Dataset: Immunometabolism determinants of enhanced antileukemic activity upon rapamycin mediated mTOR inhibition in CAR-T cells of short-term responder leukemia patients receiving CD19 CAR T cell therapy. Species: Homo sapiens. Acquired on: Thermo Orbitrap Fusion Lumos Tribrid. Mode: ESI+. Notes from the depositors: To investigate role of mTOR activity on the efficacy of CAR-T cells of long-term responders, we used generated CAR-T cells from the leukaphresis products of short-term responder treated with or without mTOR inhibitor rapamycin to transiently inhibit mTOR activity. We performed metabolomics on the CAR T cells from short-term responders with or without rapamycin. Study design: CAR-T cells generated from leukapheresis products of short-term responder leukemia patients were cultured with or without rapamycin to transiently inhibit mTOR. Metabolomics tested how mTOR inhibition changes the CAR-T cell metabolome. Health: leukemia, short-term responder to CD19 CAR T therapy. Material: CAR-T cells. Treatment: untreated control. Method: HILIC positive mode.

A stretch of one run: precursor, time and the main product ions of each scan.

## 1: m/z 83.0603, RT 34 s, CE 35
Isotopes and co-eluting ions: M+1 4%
peak_mz: [42.0337]
intensity: [999]

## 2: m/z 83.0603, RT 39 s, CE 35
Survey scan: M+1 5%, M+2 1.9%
peak_mz: [42.0337]
intensity: [999]

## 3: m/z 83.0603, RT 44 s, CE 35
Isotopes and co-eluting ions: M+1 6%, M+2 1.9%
peak_mz: [42.0337]
intensity: [999]

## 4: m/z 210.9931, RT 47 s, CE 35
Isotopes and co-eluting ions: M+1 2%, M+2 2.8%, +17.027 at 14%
peak_mz: [43.0177,55.0541,63.9157,67.0543,81.0699,87.0550,95.0854,109.1009,135.9967,176.1804]
intensity: [999,371,342,356,427,279,589,312,256,322]

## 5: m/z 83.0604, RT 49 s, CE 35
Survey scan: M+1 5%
peak_mz: [42.0337]
intensity: [999]

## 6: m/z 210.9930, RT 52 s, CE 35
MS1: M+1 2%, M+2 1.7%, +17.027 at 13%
peak_mz: [43.0177,47.9415,50.9936,55.0541,57.0697,67.0540,71.0711,81.0445,81.0697,82.9574,95.0855,107.0855,109.1010,123.0797,154.9754,165.0225]
intensity: [999,286,363,535,435,528,291,372,693,365,465,311,391,382,292,347]

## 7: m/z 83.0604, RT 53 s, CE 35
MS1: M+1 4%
peak_mz: [42.0337]
intensity: [999]

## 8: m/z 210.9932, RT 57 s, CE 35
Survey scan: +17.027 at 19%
peak_mz: [43.0178,50.9006,55.0541,67.0540,81.0696,135.8583,162.8768]
intensity: [999,460,528,612,705,440,572]

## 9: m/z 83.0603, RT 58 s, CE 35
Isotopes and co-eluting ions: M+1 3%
peak_mz: [42.0337]
intensity: [999]

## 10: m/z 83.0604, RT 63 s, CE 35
peak_mz: [42.0337]
intensity: [999]

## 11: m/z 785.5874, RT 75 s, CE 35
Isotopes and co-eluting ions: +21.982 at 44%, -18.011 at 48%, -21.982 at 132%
peak_mz: [86.0962,124.9995,184.0732,185.0764]
intensity: [118,73,999,54]

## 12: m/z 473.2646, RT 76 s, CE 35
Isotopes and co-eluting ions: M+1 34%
peak_mz: [59.0602]
intensity: [999]

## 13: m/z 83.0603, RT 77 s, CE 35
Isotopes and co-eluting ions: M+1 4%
peak_mz: [42.0337]
intensity: [999]

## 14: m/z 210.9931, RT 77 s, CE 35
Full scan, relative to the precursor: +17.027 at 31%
peak_mz: [43.0177,45.0334,55.0541,57.0698,59.0490,81.0445,95.0850,122.1080,132.0662,154.0987,166.8733,193.1331]
intensity: [805,999,745,512,648,969,615,541,714,601,528,764]

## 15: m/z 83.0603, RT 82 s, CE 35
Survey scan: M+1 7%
peak_mz: [42.0337]
intensity: [999]

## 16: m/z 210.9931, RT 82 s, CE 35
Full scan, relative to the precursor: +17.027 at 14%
peak_mz: [43.0177,55.0540,67.0540,81.0697,83.0489,83.0856,93.0698,95.0853,125.9551,128.8784,180.1963]
intensity: [949,483,640,999,536,542,575,763,519,589,528]

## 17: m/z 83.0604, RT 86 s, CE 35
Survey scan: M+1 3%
peak_mz: [42.0337]
intensity: [999]

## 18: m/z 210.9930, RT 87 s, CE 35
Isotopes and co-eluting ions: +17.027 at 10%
peak_mz: [41.9956,43.0177,55.0540,67.0541,81.0443,81.0697,83.0492,93.0697,95.0853,105.0502,115.9725,116.0243,123.0800,130.1010,161.9892]
intensity: [419,894,621,999,613,644,486,510,901,432,440,417,420,419,470]

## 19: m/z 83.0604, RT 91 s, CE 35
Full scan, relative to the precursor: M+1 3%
peak_mz: [42.0337]
intensity: [999]

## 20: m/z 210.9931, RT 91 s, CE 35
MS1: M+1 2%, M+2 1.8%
peak_mz: [42.9992,43.0177,55.0461,55.0541,67.0541,81.0697,81.9702,93.0696,95.0851,103.0956,151.1118]
intensity: [298,999,342,433,544,866,284,329,916,317,381]

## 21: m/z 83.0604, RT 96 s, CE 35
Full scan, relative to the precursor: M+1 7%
peak_mz: [42.0337]
intensity: [999]

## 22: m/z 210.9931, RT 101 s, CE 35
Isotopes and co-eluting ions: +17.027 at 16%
peak_mz: [43.0177,43.0644,55.0541,57.0333,57.0697,59.0491,65.9316,67.0541,69.0697,81.0698,86.9450,93.0697,95.0853,105.0697,133.1010,158.9002,198.0422]
intensity: [999,323,868,362,704,329,320,787,506,786,325,370,678,431,388,368,306]

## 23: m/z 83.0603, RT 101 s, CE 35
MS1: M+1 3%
peak_mz: [42.0337]
intensity: [999]

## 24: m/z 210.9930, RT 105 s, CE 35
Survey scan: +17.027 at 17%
peak_mz: [43.0177,55.0541,67.0540,69.0696,81.0696,85.0582,95.0853,107.0852,155.9899]
intensity: [999,545,338,480,485,257,423,508,263]

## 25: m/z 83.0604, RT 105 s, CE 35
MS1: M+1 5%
peak_mz: [42.0337]
intensity: [999]

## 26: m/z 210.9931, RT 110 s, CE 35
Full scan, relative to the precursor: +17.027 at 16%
peak_mz: [43.0177,47.9075,55.0542,65.0492,67.0538,69.0697,81.0695,83.0851,95.0852,160.1418,191.0331]
intensity: [999,413,571,514,563,746,603,471,750,535,483]

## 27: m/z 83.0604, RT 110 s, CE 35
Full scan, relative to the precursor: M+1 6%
peak_mz: [42.0337]
intensity: [999]

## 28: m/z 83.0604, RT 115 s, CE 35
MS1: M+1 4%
peak_mz: [42.0337]
intensity: [999]

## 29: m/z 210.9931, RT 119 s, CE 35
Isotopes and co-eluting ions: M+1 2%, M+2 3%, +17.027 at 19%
peak_mz: [43.0177,55.0541,57.0113,64.9213,67.0540,81.0178,95.0854,156.0445]
intensity: [999,612,308,284,422,319,430,315]

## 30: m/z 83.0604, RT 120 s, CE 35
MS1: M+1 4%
peak_mz: [42.0337]
intensity: [999]
